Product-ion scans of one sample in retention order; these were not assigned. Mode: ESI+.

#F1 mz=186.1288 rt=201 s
strong (>30%): 125.061 127.096 132.971 145.095 163.087 163.110 164.093 164.116 167.104 181.007

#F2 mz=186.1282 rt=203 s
strong (>30%): 145.104 163.118 181.129 186.126
medium (5-30%): 105.036 138.983 162.111 169.090 170.059
weak (<5%): 165.895

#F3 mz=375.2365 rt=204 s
strong (>30%): 375.236
medium (5-30%): 105.036 149.042 149.060 172.070 195.119 209.066 227.198 233.080 331.180 353.193 355.199 369.160 373.316
weak (<5%): 299.130 346.236 373.078

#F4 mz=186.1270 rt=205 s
strong (>30%): 163.116 181.118 186.130
medium (5-30%): 146.100 149.035 167.138 181.089 181.951

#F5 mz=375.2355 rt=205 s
strong (>30%): 375.233
medium (5-30%): 90.059 149.055 261.102 311.295 355.196 357.089 357.130
weak (<5%): 200.923 237.226 258.923 313.170 328.987

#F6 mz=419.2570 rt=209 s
strong (>30%): 419.261
medium (5-30%): 203.103 215.023 233.049 284.962 334.087 346.081 355.166 357.199 385.137 390.105 395.062 400.270 416.686 417.034 417.258
weak (<5%): 272.981 416.269

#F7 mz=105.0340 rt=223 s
strong (>30%): 105.034
medium (5-30%): 104.892 105.070

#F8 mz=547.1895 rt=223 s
strong (>30%): 337.104
medium (5-30%): 233.078 338.100
weak (<5%): 115.963 133.973 191.050 232.974 233.045 236.899 270.853 313.213 336.898 337.018 337.227 338.046 339.110 365.142 508.965

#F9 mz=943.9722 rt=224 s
strong (>30%): 174.845 402.848 435.056 454.924 468.363 517.221 522.929 551.897 609.301 631.203 663.336 675.929 677.967 685.752 799.235 830.662 901.886 902.048

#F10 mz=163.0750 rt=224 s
strong (>30%): 105.030
medium (5-30%): 106.037 145.063 145.102

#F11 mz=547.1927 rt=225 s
strong (>30%): 337.102
medium (5-30%): 233.076 338.107
weak (<5%): 79.918 309.125 321.039 331.176 336.974 337.004 337.161 338.045 339.111 365.140 388.280 402.883 409.041 425.069 527.273

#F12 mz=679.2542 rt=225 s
strong (>30%): 337.103 365.131
medium (5-30%): 338.111 366.140
weak (<5%): 209.768 226.948 336.974 339.068 366.022 367.163

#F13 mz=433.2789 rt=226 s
strong (>30%): 80.943 149.021 198.978 223.098 233.077 291.122 297.094 342.861 365.078 365.122 366.093 431.249
medium (5-30%): 341.202 414.204 429.113

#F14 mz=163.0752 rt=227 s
strong (>30%): 163.073
medium (5-30%): 99.060 105.034 119.008 145.057 151.062

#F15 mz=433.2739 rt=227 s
strong (>30%): 433.274
medium (5-30%): 105.012 208.953 320.917 322.923 335.190 365.123 389.152 399.117
weak (<5%): 160.985 229.171 233.065 417.230 431.227

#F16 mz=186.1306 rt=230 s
strong (>30%): 163.116 181.126 186.129
medium (5-30%): 89.042 95.008 107.046 134.013 143.089 145.057 145.097 146.097 162.998 164.113 167.115 181.084

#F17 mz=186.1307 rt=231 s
strong (>30%): 163.114 186.132
medium (5-30%): 95.021 127.083 127.097 145.093 163.059 163.078 164.125 165.120 181.131

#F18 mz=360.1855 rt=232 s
strong (>30%): 163.073
medium (5-30%): 105.030 163.048 164.077 281.068 287.160 293.112 337.201 343.139 358.220
weak (<5%): 106.947 163.206 179.095 313.208 318.176 320.038 343.112

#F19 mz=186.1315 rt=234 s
strong (>30%): 163.115 186.132
medium (5-30%): 116.081 121.103 144.962 145.102 147.084 163.016 163.073 164.110 181.064 181.113 181.130 182.126 183.119
weak (<5%): 147.172 167.093

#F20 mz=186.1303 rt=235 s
strong (>30%): 163.114 181.122 186.127
medium (5-30%): 85.102 125.116 145.093 146.118 167.109 170.064
weak (<5%): 105.026 127.089 163.803 165.008 181.020

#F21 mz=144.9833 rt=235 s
strong (>30%): 121.967
medium (5-30%): 79.027 89.045 105.024 121.942 131.958

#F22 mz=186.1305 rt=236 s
strong (>30%): 163.115 181.128 186.129
medium (5-30%): 116.011 137.968 145.081 145.107 164.104 170.073
weak (<5%): 127.097 163.080

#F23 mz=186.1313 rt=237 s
strong (>30%): 163.117 186.131
medium (5-30%): 111.085 115.065 127.085 145.098 157.078 163.094 181.073 181.129 181.959

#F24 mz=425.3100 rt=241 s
strong (>30%): 117.084 175.128 233.172 423.233
medium (5-30%): 101.095 117.050 193.143 233.144 234.166 237.055 251.178 275.160 311.100 332.175 365.106 365.144 367.183 367.250

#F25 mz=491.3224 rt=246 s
strong (>30%): 491.317
medium (5-30%): 142.945 161.977 177.020 279.171 281.144 317.201 375.021 469.023 489.298
weak (<5%): 233.076 313.203 349.198 364.013 364.996 433.071 488.165 489.264

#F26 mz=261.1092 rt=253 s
strong (>30%): 261.107
medium (5-30%): 203.064 233.074 243.087

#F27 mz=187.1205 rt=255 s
strong (>30%): 187.122
medium (5-30%): 107.062 153.087
weak (<5%): 107.096

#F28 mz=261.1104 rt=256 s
strong (>30%): 178.934 227.161 232.872

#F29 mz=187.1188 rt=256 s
strong (>30%): 187.121
medium (5-30%): 123.943 145.087 181.128

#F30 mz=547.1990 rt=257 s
strong (>30%): 337.106
medium (5-30%): 233.077 338.106 339.108
weak (<5%): 113.964 307.967 310.213 324.994 336.134 336.999 337.359 337.982 356.183 385.103 429.151 479.189 489.072 513.156

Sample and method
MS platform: maXis
Study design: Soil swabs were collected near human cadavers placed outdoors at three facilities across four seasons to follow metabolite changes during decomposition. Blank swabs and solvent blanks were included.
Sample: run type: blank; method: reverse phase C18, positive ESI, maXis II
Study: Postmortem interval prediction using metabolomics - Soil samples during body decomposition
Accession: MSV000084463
